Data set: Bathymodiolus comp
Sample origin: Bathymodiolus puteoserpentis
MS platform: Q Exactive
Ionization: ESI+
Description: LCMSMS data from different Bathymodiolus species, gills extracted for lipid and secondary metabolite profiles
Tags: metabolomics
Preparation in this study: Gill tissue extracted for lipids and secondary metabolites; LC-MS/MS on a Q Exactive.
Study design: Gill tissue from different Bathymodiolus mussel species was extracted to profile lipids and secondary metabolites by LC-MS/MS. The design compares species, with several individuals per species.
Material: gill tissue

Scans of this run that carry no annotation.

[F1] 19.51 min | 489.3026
223.945 (4), 228.977 (5), 252.900 (5), 409.228 (20), 429.171 (17), 447.182 (92), 465.191 (7), 489.299 (100)

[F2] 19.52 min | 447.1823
91.058 (3), 149.023 (5), 154.942 (3), 172.952 (8), 190.962 (3), 210.968 (8), 228.978 (12), 246.989 (3), 311.189 (6), 367.201 (4), 385.210 (5), 391.156 (4), 429.170 (17), 447.183 (100)

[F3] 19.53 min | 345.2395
69.070 (4), 255.156 (6), 266.247 (8), 283.245 (9), 284.258 (100), 285.262 (6), 287.146 (5), 327.229 (4)

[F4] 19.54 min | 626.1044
203.008 (17), 307.885 (18), 345.901 (27), 363.910 (23), 455.132 (18), 471.147 (25), 473.143 (17), 475.143 (17), 521.062 (39), 523.078 (24), 580.099 (100), 581.105 (27), 582.114 (77), 626.107 (35)

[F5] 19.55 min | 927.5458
81.070 (6), 243.212 (9), 280.265 (6), 311.258 (100), 312.261 (19), 335.258 (72), 413.206 (8), 431.216 (54), 432.220 (54), 433.223 (10), 435.189 (18), 474.258 (10), 475.263 (9), 577.800 (6)

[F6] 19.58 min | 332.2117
98.985 (44), 176.989 (4), 210.056 (7), 259.878 (6), 260.875 (24), 268.264 (10), 269.267 (22), 270.270 (80), 271.273 (7), 286.854 (7), 303.867 (9), 304.864 (28), 332.212 (100)

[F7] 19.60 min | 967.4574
223.948 (14), 277.977 (15), 279.974 (32), 311.258 (100), 312.261 (23), 359.940 (36), 453.134 (13), 455.133 (55), 471.148 (21), 472.153 (16), 473.145 (71), 516.187 (20), 596.156 (19), 609.138 (24)

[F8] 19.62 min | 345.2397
229.104 (4), 255.157 (7), 266.248 (8), 273.168 (5), 283.246 (9), 284.258 (100), 285.261 (6), 287.147 (7)

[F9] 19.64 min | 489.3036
223.946 (4), 252.898 (4), 383.211 (4), 409.229 (37), 410.231 (5), 429.171 (13), 447.182 (82), 465.190 (5), 489.299 (100)

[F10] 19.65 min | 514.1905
203.940 (6), 218.939 (26), 221.950 (100), 235.205 (5), 239.961 (7), 277.976 (54), 299.134 (19), 317.144 (6), 397.111 (12), 415.124 (6), 451.122 (21), 453.137 (32), 469.133 (10), 471.148 (32)

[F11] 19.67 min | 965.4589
221.951 (25), 277.976 (51), 311.257 (98), 344.959 (15), 357.942 (54), 370.929 (19), 388.937 (14), 435.188 (15), 453.137 (90), 471.148 (100), 514.191 (32), 594.157 (33), 607.141 (40), 843.350 (13)

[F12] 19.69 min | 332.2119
98.985 (45), 176.989 (4), 210.056 (5), 228.067 (4), 259.878 (10), 260.875 (26), 268.264 (8), 269.267 (23), 270.270 (80), 271.273 (8), 286.853 (10), 303.867 (9), 304.865 (31), 332.212 (100)

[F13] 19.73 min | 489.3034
213.008 (5), 223.946 (5), 365.205 (6), 383.214 (7), 409.229 (52), 410.232 (8), 429.170 (10), 447.182 (65), 465.186 (4), 489.299 (100)

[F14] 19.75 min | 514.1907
203.939 (6), 218.939 (27), 221.950 (100), 235.205 (5), 239.960 (7), 259.965 (5), 277.976 (54), 299.134 (18), 317.144 (5), 397.112 (12), 451.122 (20), 453.137 (35), 469.133 (13), 471.148 (34)

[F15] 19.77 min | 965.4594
67.036 (31), 221.951 (25), 277.977 (43), 311.258 (74), 357.942 (49), 370.928 (15), 388.938 (7), 453.137 (67), 471.147 (100), 514.192 (24), 551.117 (11), 594.159 (25), 607.139 (33), 843.354 (14)

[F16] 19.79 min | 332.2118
98.985 (47), 176.989 (5), 210.057 (6), 242.863 (5), 259.878 (8), 260.875 (27), 268.264 (8), 269.267 (24), 270.270 (84), 271.272 (8), 286.854 (8), 303.868 (12), 304.865 (32), 332.212 (100)

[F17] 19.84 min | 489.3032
66.985 (8), 213.009 (8), 223.948 (4), 339.187 (5), 365.203 (8), 383.213 (11), 409.229 (65), 410.230 (9), 429.170 (11), 447.182 (59), 465.193 (3), 489.298 (100)

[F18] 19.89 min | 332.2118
98.984 (44), 176.988 (4), 210.056 (5), 242.863 (4), 259.877 (8), 260.875 (24), 268.264 (9), 269.267 (21), 270.270 (77), 271.273 (7), 286.854 (9), 303.867 (9), 304.864 (28), 332.212 (100)

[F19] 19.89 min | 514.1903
203.940 (5), 218.939 (28), 221.950 (100), 235.206 (5), 239.961 (8), 277.976 (52), 299.135 (17), 317.144 (6), 397.112 (13), 415.123 (5), 451.122 (20), 453.137 (31), 469.133 (11), 471.148 (32)

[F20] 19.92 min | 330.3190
98.984 (15), 268.263 (100), 269.266 (55)

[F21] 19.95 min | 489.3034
66.929 (7), 213.010 (6), 223.946 (4), 365.202 (8), 383.214 (10), 409.229 (69), 410.231 (9), 429.169 (7), 447.182 (47), 465.189 (4), 489.298 (100)

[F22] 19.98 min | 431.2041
69.070 (10), 98.985 (51), 120.966 (33), 174.986 (11), 194.990 (11), 195.005 (18), 213.001 (92), 231.012 (10), 311.258 (77), 351.250 (11), 375.178 (11), 393.189 (12), 413.204 (14), 431.209 (100)

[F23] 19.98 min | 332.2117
98.985 (42), 176.989 (4), 210.056 (6), 242.863 (4), 259.878 (8), 260.875 (24), 268.263 (9), 269.266 (22), 270.270 (80), 271.273 (8), 286.854 (9), 303.867 (10), 304.864 (34), 332.212 (100)

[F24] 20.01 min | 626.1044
289.874 (18), 307.885 (16), 351.875 (19), 363.911 (19), 453.139 (17), 473.146 (19), 521.061 (40), 523.079 (17), 579.104 (21), 580.099 (100), 581.112 (26), 582.114 (83), 583.116 (17), 626.108 (43)

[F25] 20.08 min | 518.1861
104.107 (26), 184.073 (46), 222.935 (30), 223.947 (18), 224.949 (16), 225.946 (100), 243.957 (10), 281.972 (55), 303.130 (20), 401.108 (14), 455.118 (23), 457.134 (33), 473.128 (11), 475.145 (32)

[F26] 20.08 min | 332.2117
98.985 (45), 210.056 (6), 242.864 (4), 258.877 (4), 259.878 (10), 260.875 (29), 268.263 (11), 269.267 (23), 270.270 (83), 271.272 (8), 286.854 (10), 303.867 (12), 304.865 (34), 332.212 (100)

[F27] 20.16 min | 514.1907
218.939 (31), 221.950 (100), 235.206 (4), 239.961 (8), 259.966 (5), 277.976 (54), 299.134 (22), 317.145 (6), 397.112 (14), 415.123 (5), 451.122 (22), 453.137 (31), 469.133 (11), 471.148 (33)

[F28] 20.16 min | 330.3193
98.985 (14), 268.263 (100), 269.267 (57), 302.867 (4)

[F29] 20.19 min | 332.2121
98.985 (42), 176.989 (4), 210.056 (5), 258.876 (4), 259.878 (8), 260.875 (25), 268.263 (9), 269.267 (21), 270.270 (79), 271.273 (7), 286.854 (9), 303.867 (11), 304.864 (29), 332.212 (100)

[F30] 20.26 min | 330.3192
98.984 (14), 268.263 (100), 269.266 (56), 302.867 (5)

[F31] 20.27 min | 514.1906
203.940 (5), 218.939 (28), 221.950 (100), 235.206 (5), 239.961 (9), 277.976 (52), 299.134 (18), 317.145 (7), 397.112 (13), 415.124 (5), 451.122 (20), 453.137 (33), 469.133 (10), 471.147 (31)

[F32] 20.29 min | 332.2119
98.985 (51), 176.989 (4), 210.056 (5), 258.878 (4), 259.878 (8), 260.875 (29), 268.263 (9), 269.267 (20), 270.270 (79), 271.273 (9), 286.854 (9), 303.867 (11), 304.865 (30), 332.212 (100)

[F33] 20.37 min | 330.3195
98.985 (13), 268.263 (100), 269.267 (55), 302.867 (4)

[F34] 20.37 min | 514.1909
203.940 (5), 218.939 (28), 221.950 (100), 239.961 (8), 277.977 (53), 299.135 (22), 317.145 (7), 397.112 (12), 415.123 (5), 451.122 (22), 453.138 (35), 469.134 (11), 471.148 (33), 472.151 (5)

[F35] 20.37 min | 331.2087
98.985 (35), 258.877 (11), 268.263 (16), 269.267 (100), 270.270 (16), 302.867 (12), 331.209 (77)

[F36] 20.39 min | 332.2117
98.985 (42), 176.988 (4), 210.057 (5), 242.864 (5), 259.877 (10), 260.875 (29), 268.263 (10), 269.267 (21), 270.270 (77), 271.273 (7), 286.854 (8), 303.867 (13), 304.865 (33), 332.212 (100)

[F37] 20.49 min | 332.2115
98.985 (44), 176.989 (5), 210.056 (4), 242.863 (5), 259.878 (9), 260.875 (29), 268.263 (9), 269.267 (23), 270.270 (76), 271.273 (8), 286.854 (9), 303.867 (13), 304.864 (33), 332.212 (100)

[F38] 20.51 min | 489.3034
89.060 (6), 213.010 (6), 223.946 (4), 365.199 (5), 383.214 (8), 409.229 (54), 410.233 (8), 429.167 (6), 447.181 (38), 489.299 (100)

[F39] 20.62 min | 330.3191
98.985 (19), 258.877 (5), 268.263 (100), 269.267 (73), 302.867 (7)

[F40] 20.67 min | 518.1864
104.107 (26), 184.073 (51), 222.935 (27), 223.947 (18), 224.949 (16), 225.946 (100), 281.972 (53), 299.062 (11), 303.131 (20), 401.108 (12), 455.119 (19), 457.134 (31), 473.129 (10), 475.145 (31)

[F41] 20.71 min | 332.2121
98.985 (44), 210.057 (4), 242.863 (4), 258.877 (4), 259.878 (8), 260.875 (30), 268.263 (9), 269.267 (23), 270.270 (77), 271.272 (7), 286.854 (9), 303.868 (12), 304.865 (32), 332.212 (100)

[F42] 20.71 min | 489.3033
89.060 (11), 133.085 (5), 213.008 (5), 365.199 (5), 383.214 (9), 409.229 (53), 410.232 (7), 429.166 (5), 447.183 (27), 489.298 (100)

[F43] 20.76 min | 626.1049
289.877 (10), 363.913 (21), 453.136 (11), 457.134 (10), 471.147 (24), 475.144 (25), 517.051 (9), 521.063 (24), 523.077 (29), 579.102 (11), 580.099 (100), 581.107 (27), 582.111 (65), 626.100 (32)

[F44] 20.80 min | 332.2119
98.985 (40), 176.990 (4), 210.057 (5), 259.878 (9), 260.875 (28), 268.263 (9), 269.267 (21), 270.270 (76), 271.273 (6), 285.857 (4), 286.854 (9), 303.868 (10), 304.865 (33), 332.212 (100)

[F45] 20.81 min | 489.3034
89.060 (8), 133.086 (3), 213.009 (5), 223.946 (3), 365.202 (4), 383.215 (7), 409.229 (53), 410.231 (8), 429.166 (4), 447.182 (27), 489.299 (100)

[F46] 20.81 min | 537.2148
167.055 (8), 259.206 (15), 299.062 (30), 300.062 (15), 308.145 (13), 323.134 (49), 413.225 (34), 432.158 (22), 447.182 (35), 448.185 (15), 456.256 (28), 457.252 (100), 457.348 (20), 477.138 (16)

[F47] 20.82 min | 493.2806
104.107 (19), 184.073 (32), 413.226 (9), 413.323 (100), 414.327 (12)

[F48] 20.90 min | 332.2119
98.985 (48), 176.989 (4), 210.056 (4), 242.863 (5), 259.878 (10), 260.875 (33), 268.263 (9), 269.267 (20), 270.270 (78), 271.272 (8), 286.854 (11), 303.867 (13), 304.865 (35), 332.212 (100)

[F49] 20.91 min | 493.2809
104.107 (16), 184.073 (28), 413.227 (8), 413.323 (100), 414.327 (14)

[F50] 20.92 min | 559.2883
57.034 (1), 59.050 (21), 89.060 (1), 104.107 (1), 117.091 (6), 277.980 (1), 311.258 (3), 411.225 (3), 439.338 (4), 440.170 (1), 479.213 (3), 559.289 (100)

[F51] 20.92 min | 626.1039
66.889 (32), 66.894 (30), 277.977 (11), 297.241 (11), 301.139 (14), 307.885 (10), 345.901 (15), 363.913 (27), 475.144 (13), 521.063 (27), 523.077 (11), 580.099 (100), 582.115 (79), 626.103 (43)

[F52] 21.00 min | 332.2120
98.985 (42), 176.988 (4), 210.056 (6), 242.863 (5), 259.878 (10), 260.875 (28), 268.263 (9), 269.267 (21), 270.270 (77), 271.273 (8), 286.854 (10), 303.867 (12), 304.864 (32), 332.212 (100)

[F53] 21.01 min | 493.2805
104.107 (12), 184.073 (21), 413.227 (7), 413.323 (100), 414.326 (12)

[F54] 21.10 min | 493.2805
104.107 (11), 184.073 (21), 413.228 (6), 413.323 (100), 414.327 (12)

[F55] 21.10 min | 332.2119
98.985 (44), 176.989 (4), 210.056 (4), 242.864 (4), 259.878 (11), 260.875 (30), 268.263 (8), 269.267 (22), 270.270 (81), 271.272 (8), 286.854 (10), 303.868 (13), 304.864 (35), 332.212 (100)

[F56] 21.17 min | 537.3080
299.063 (8), 300.062 (6), 308.143 (6), 323.134 (19), 413.226 (12), 432.160 (11), 447.181 (8), 448.186 (8), 457.254 (38), 457.349 (100), 458.355 (13), 477.138 (6)

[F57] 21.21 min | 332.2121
98.985 (47), 210.057 (5), 242.864 (4), 259.877 (8), 260.875 (29), 268.263 (11), 269.267 (24), 270.270 (82), 271.273 (9), 285.857 (4), 286.854 (10), 303.867 (12), 304.865 (38), 332.212 (100)

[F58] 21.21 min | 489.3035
89.060 (5), 133.085 (2), 186.994 (1), 195.124 (2), 213.010 (2), 223.946 (2), 362.778 (1), 365.203 (2), 383.209 (4), 409.229 (35), 410.230 (4), 418.993 (1), 447.182 (19), 489.299 (100)

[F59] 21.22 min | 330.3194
98.985 (18), 258.877 (5), 268.263 (100), 269.267 (68), 302.867 (6)

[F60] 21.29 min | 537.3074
299.062 (6), 300.062 (7), 323.135 (12), 413.225 (7), 432.157 (5), 447.183 (6), 457.256 (13), 457.349 (100), 458.352 (12), 477.139 (5)

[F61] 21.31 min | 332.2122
98.985 (38), 210.056 (6), 242.864 (4), 259.877 (9), 260.875 (31), 268.263 (8), 269.267 (24), 270.270 (77), 271.273 (8), 285.858 (4), 286.854 (12), 303.867 (11), 304.865 (34), 332.212 (100)

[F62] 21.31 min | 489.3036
89.060 (3), 133.085 (2), 213.010 (2), 223.946 (3), 339.184 (1), 362.780 (2), 365.200 (4), 383.214 (5), 409.229 (32), 410.229 (4), 429.167 (3), 447.182 (18), 489.299 (100)

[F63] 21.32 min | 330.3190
98.985 (13), 268.263 (100), 269.267 (58), 302.867 (5)

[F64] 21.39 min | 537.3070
299.061 (6), 300.062 (6), 323.136 (11), 413.226 (8), 432.160 (6), 447.182 (5), 457.255 (19), 457.349 (100), 458.353 (10), 477.139 (5)

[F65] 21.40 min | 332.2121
98.985 (40), 210.057 (4), 242.863 (4), 258.878 (4), 259.878 (8), 260.875 (32), 268.263 (8), 269.267 (21), 270.270 (76), 271.273 (6), 286.854 (10), 303.868 (12), 304.864 (34), 332.212 (100)

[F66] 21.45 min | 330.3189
98.985 (15), 268.263 (100), 269.267 (54), 302.867 (5)

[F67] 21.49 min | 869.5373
427.209 (1), 559.251 (14), 560.257 (1), 737.496 (6), 738.493 (1), 869.537 (100)

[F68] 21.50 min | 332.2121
98.985 (42), 210.056 (4), 242.864 (5), 259.878 (9), 260.875 (30), 268.263 (10), 269.267 (23), 270.270 (78), 271.273 (8), 285.855 (4), 286.853 (9), 303.867 (12), 304.865 (37), 332.212 (100)

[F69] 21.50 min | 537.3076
299.063 (8), 300.063 (12), 323.135 (16), 413.224 (12), 432.161 (5), 447.181 (4), 448.185 (5), 457.252 (39), 457.349 (100), 458.351 (14), 477.139 (5)

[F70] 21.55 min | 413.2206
293.178 (21), 301.140 (4), 311.189 (100), 312.192 (8), 329.199 (22), 367.215 (4)

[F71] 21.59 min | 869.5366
121.878 (1), 421.354 (1), 559.251 (12), 560.255 (2), 737.493 (8), 869.538 (100)

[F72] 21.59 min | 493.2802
104.107 (22), 184.073 (36), 413.228 (6), 413.323 (100), 414.326 (11)

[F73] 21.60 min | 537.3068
309.150 (15), 317.147 (21), 319.141 (11), 323.133 (8), 327.162 (20), 335.156 (11), 453.089 (7), 457.256 (14), 457.349 (100), 458.353 (12), 461.095 (12), 479.107 (15), 482.089 (7), 483.083 (11)

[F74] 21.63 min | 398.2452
161.029 (100), 162.031 (23), 163.026 (8), 179.040 (7), 295.211 (6), 313.222 (14), 314.224 (8), 331.233 (4)

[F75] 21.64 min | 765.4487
200.974 (7), 315.129 (15), 317.146 (100), 317.180 (19), 335.156 (46), 335.191 (14), 391.183 (6), 413.268 (5)

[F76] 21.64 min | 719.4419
66.885 (12), 69.070 (5), 217.195 (9), 235.206 (7), 315.130 (28), 317.145 (100), 333.140 (7), 335.156 (57)

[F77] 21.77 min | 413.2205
293.178 (22), 311.189 (100), 312.192 (8), 329.200 (21)

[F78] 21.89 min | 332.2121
69.071 (4), 98.985 (44), 104.107 (4), 210.056 (4), 259.877 (7), 260.874 (24), 268.263 (8), 269.267 (25), 270.270 (75), 271.273 (6), 286.854 (9), 303.868 (9), 304.865 (27), 332.212 (100)

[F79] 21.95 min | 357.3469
69.070 (5), 91.057 (4), 104.107 (5), 296.226 (4), 296.294 (100), 297.298 (7), 338.341 (8)

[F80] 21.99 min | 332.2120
66.920 (4), 98.985 (34), 104.107 (4), 176.989 (4), 259.878 (9), 260.875 (28), 268.263 (9), 269.267 (20), 270.270 (72), 271.272 (8), 286.854 (7), 303.867 (10), 304.865 (29), 332.212 (100)

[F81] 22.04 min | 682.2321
86.097 (34), 104.108 (100), 105.111 (5), 168.036 (5), 170.033 (6), 172.032 (24), 258.898 (18), 276.909 (13), 317.971 (15), 421.211 (11), 467.152 (21), 510.144 (7), 511.144 (46), 614.244 (25)

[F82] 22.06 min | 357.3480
66.958 (4), 69.071 (5), 91.058 (4), 296.225 (5), 296.294 (100), 297.297 (7), 338.341 (19), 339.345 (10), 357.352 (6)

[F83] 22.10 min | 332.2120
98.985 (44), 176.989 (5), 210.056 (5), 258.878 (3), 259.878 (8), 260.875 (25), 268.263 (9), 269.267 (22), 270.270 (79), 271.273 (7), 286.854 (8), 303.867 (9), 304.865 (28), 332.212 (100)

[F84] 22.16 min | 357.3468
69.070 (4), 296.225 (4), 296.294 (100), 297.298 (9), 338.341 (21), 339.344 (8)

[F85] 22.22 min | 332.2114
98.984 (47), 176.989 (4), 210.056 (5), 242.863 (5), 259.878 (10), 260.875 (30), 268.263 (8), 269.267 (22), 270.270 (77), 271.273 (9), 286.854 (10), 303.867 (11), 304.865 (37), 332.212 (100)

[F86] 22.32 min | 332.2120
98.985 (42), 176.989 (5), 210.057 (4), 242.865 (5), 259.878 (11), 260.875 (32), 268.263 (9), 269.267 (21), 270.270 (75), 271.273 (8), 286.854 (11), 303.868 (13), 304.865 (35), 332.212 (100)

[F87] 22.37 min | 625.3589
104.107 (7), 545.307 (13), 545.401 (100), 546.405 (13)

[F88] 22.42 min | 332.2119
98.985 (45), 176.989 (4), 242.864 (4), 258.878 (5), 259.878 (10), 260.875 (32), 268.263 (9), 269.267 (22), 270.270 (78), 271.272 (7), 286.854 (11), 303.868 (12), 304.865 (35), 332.212 (100)

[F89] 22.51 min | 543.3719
104.107 (13), 184.073 (8), 291.163 (42), 309.173 (100), 310.177 (8), 327.184 (5)

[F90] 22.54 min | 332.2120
98.985 (40), 210.056 (4), 242.864 (3), 258.878 (3), 259.878 (8), 260.875 (24), 268.263 (9), 269.267 (21), 270.270 (77), 271.273 (7), 286.854 (9), 303.867 (11), 304.864 (31), 332.212 (100)

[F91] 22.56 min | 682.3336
95.086 (5), 104.108 (15), 251.201 (21), 259.152 (4), 306.315 (5), 315.130 (5), 317.127 (29), 318.129 (25), 319.125 (63), 320.128 (14), 321.129 (5), 336.326 (100), 336.366 (6), 337.328 (28)
